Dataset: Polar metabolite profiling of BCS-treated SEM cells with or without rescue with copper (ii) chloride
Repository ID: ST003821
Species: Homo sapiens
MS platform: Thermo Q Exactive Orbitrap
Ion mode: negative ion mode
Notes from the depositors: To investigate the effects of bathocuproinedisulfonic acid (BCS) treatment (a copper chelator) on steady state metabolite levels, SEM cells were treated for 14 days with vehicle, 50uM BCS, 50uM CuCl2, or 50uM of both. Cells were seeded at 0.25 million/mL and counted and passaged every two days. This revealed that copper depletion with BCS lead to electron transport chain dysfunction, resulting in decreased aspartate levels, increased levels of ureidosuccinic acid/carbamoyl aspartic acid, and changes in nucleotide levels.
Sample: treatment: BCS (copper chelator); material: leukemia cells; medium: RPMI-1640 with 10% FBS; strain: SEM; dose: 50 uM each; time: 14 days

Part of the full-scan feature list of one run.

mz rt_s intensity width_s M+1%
101.004 493 5.8e5 10 -
134.865 493 4.7e5 15 -
315.057 493 4.5e5 8 -
328.060 493 3.3e5 3 -
641.018 493 2.8e5 7 -
345.067 493 2.7e5 7 -
361.078 493 2.2e5 7 -
440.030 493 2.1e5 18 -
393.068 493 1.5e5 6 -
262.061 494 3.6e5 4 -
277.037 495 1.6e6 10 -
263.058 495 9.4e5 16 -
161.026 495 3.5e5 7 -
229.959 495 3.2e5 6 -
248.054 495 3.0e5 8 -
342.980 495 2.9e5 9 -
249.042 495 2.0e5 9 -
365.072 495 1.9e5 4 -
643.006 495 1.6e5 6 -
247.026 495 1.2e5 7 -
319.994 496 2.4e5 7 -
354.110 496 1.6e5 6 -
217.048 496 1.9e6 9 -
235.046 496 1.9e6 9 11
229.035 496 1.5e6 10 15
134.989 496 1.4e6 6 -
331.067 496 1.1e6 9 15
92.928 496 1.1e6 9 -
135.074 496 7.6e5 7 -
219.045 496 6.7e5 7 -
247.046 496 6.6e5 9 -
355.105 496 5.4e5 9 -
138.002 496 4.4e5 24 -
275.041 496 4.1e5 6 -
189.041 496 4.0e5 12 -
286.003 496 3.3e5 5 -
185.969 496 3.2e5 9 -
303.036 496 3.0e5 8 -
339.064 496 3.0e5 7 -
86.025 496 2.6e5 6 -
393.981 496 2.5e5 4 -
379.089 496 2.3e5 6 -
243.028 496 2.2e5 7 -
324.099 496 2.2e5 6 -
162.041 496 2.1e5 7 -
266.002 496 2.0e5 6 -
660.980 496 1.7e5 7 -
664.985 496 1.7e5 6 -
382.030 496 1.6e5 3 -
534.023 496 1.5e5 8 -
349.998 496 1.5e5 3 -
512.041 496 1.5e5 6 -
291.023 496 1.4e5 3 -
325.095 497 7.8e5 6 13
246.057 497 7.2e5 9 22
356.999 497 5.3e5 6 19
291.072 497 5.0e5 10 -
268.018 497 4.2e5 6 -
354.068 497 3.4e5 6 -
263.041 497 3.2e5 20 -
363.074 497 2.6e5 10 -
336.046 498 2.0e6 8 -
334.059 498 1.8e6 7 20
215.067 498 1.6e6 7 -
219.051 498 1.6e6 18 -
173.009 498 1.6e6 9 -
160.025 498 1.4e6 9 -
259.046 498 1.3e6 12 -
71.014 498 1.3e6 12 -
217.035 498 1.2e6 7 -
99.009 498 1.1e6 7 -
357.068 498 1.1e6 6 8
229.977 498 1.1e6 16 -
119.035 498 1.0e6 9 -
266.998 498 9.7e5 4 13
216.994 498 7.9e5 7 -
261.062 498 7.7e5 3 -
193.035 498 7.6e5 9 -
249.025 498 7.5e5 9 -
257.030 498 7.1e5 10 -
94.925 498 6.9e5 9 -
118.051 498 6.8e5 7 -
207.051 498 6.6e5 6 -
216.051 498 6.0e5 6 -
326.073 498 6.0e5 7 -
238.007 498 5.9e5 6 -
277.057 498 5.8e5 7 -
201.017 498 5.6e5 6 -
234.062 498 5.1e5 9 -
155.000 498 4.8e5 28 -
249.062 498 4.7e5 9 -
276.041 498 4.6e5 6 -
226.012 498 4.3e5 6 -
72.993 498 4.2e5 9 -
130.015 498 4.2e5 7 -
213.982 498 4.1e5 12 -
289.056 498 3.6e5 6 -
307.066 498 3.1e5 8 -
162.839 498 2.8e5 10 -
187.025 498 2.8e5 10 -
369.014 498 2.7e5 7 -
290.069 498 2.7e5 6 -
379.069 498 2.7e5 12 -
271.046 498 2.7e5 5 -
112.985 498 2.6e5 21 -
144.006 498 2.6e5 4 -
241.035 498 2.5e5 18 -
371.063 498 2.4e5 3 -
243.051 498 2.4e5 9 -
346.992 498 2.3e5 3 -
183.007 498 2.1e5 9 -
233.047 498 1.9e5 4 -
427.073 498 1.7e5 6 -
383.027 498 1.7e5 3 -
261.073 498 1.6e5 7 -
313.056 498 1.6e5 4 -
437.074 498 1.5e5 19 -
293.996 498 1.4e5 4 -
232.046 498 1.4e5 4 -
249.991 498 1.4e5 11 -
349.059 498 1.4e5 4 -
128.007 498 1.3e5 18 -
291.036 498 1.3e5 20 -
407.064 498 1.3e5 15 -
393.048 498 1.2e5 8 -
244.046 498 1.1e5 6 -
283.959 498 1.1e5 3 -
262.074 498 1.1e5 4 -
378.073 498 1.1e5 3 -
570.025 498 1.1e5 3 -
289.072 498 1.1e5 4 -
556.006 498 1.0e5 4 -
351.094 499 5.5e5 7 25
251.004 499 2.0e5 6 -
375.057 499 1.5e5 5 -
465.069 499 1.1e5 12 -
362.054 499 9.7e5 9 -
364.070 499 7.6e5 8 -
210.041 499 6.4e5 10 -
83.014 499 4.8e5 7 -
142.999 499 4.3e5 9 -
329.052 499 4.0e5 9 8
294.994 499 3.8e5 6 -
212.002 499 3.4e5 15 -
361.058 499 2.9e5 7 -
159.030 499 2.7e5 16 -
422.004 499 2.5e5 7 -
294.010 499 1.9e5 10 -
513.024 499 1.9e5 9 -
330.919 499 1.7e5 7 -
318.065 499 1.5e5 6 -
373.078 499 1.4e5 4 -
365.975 499 1.3e5 6 -
548.040 499 1.3e5 10 -
372.972 499 1.3e5 16 -
443.105 499 1.2e5 12 -
272.041 499 1.2e5 4 -
285.956 499 1.2e5 4 -
431.031 499 1.2e5 4 -
355.052 500 1.7e6 8 15
586.993 500 1.2e6 7 26
390.049 500 8.2e5 9 -
323.043 500 5.5e5 18 6
304.036 500 1.3e5 9 -
322.047 500 1.3e5 15 -
362.041 501 2.0e6 7 -
364.057 501 1.6e6 7 -
390.037 501 8.7e5 7 -
305.032 501 7.4e5 15 -
333.028 501 4.5e5 9 -
471.099 501 2.8e5 8 20
285.025 501 2.2e5 15 -
353.036 501 2.2e5 6 -
382.063 501 2.0e5 6 -
389.052 501 2.0e5 8 -
403.061 501 2.0e5 14 -
301.057 501 1.7e5 11 -
291.053 501 1.7e5 11 -
419.063 501 1.2e5 7 -
299.041 501 1.2e5 6 -
332.030 501 1.1e5 7 -
408.981 501 1.1e5 6 -
451.072 501 1.1e5 9 -
405.028 501 9.9e4 5 -
258.921 501 9.7e4 16 -
371.047 502 5.5e5 7 18
247.994 502 3.2e5 12 -
199.805 502 2.4e5 6 -
394.992 502 2.2e5 15 -
808.122 502 1.6e5 12 -
345.047 502 1.3e5 16 -
625.952 502 1.1e5 18 -
404.045 502 1.0e5 5 -
325.042 503 1.4e5 12 -
315.035 503 1.0e5 16 -
351.038 504 6.2e5 13 18
379.033 504 4.2e5 7 14
111.009 504 4.0e5 18 -
134.865 504 3.5e5 15 -
199.025 504 2.1e5 15 -
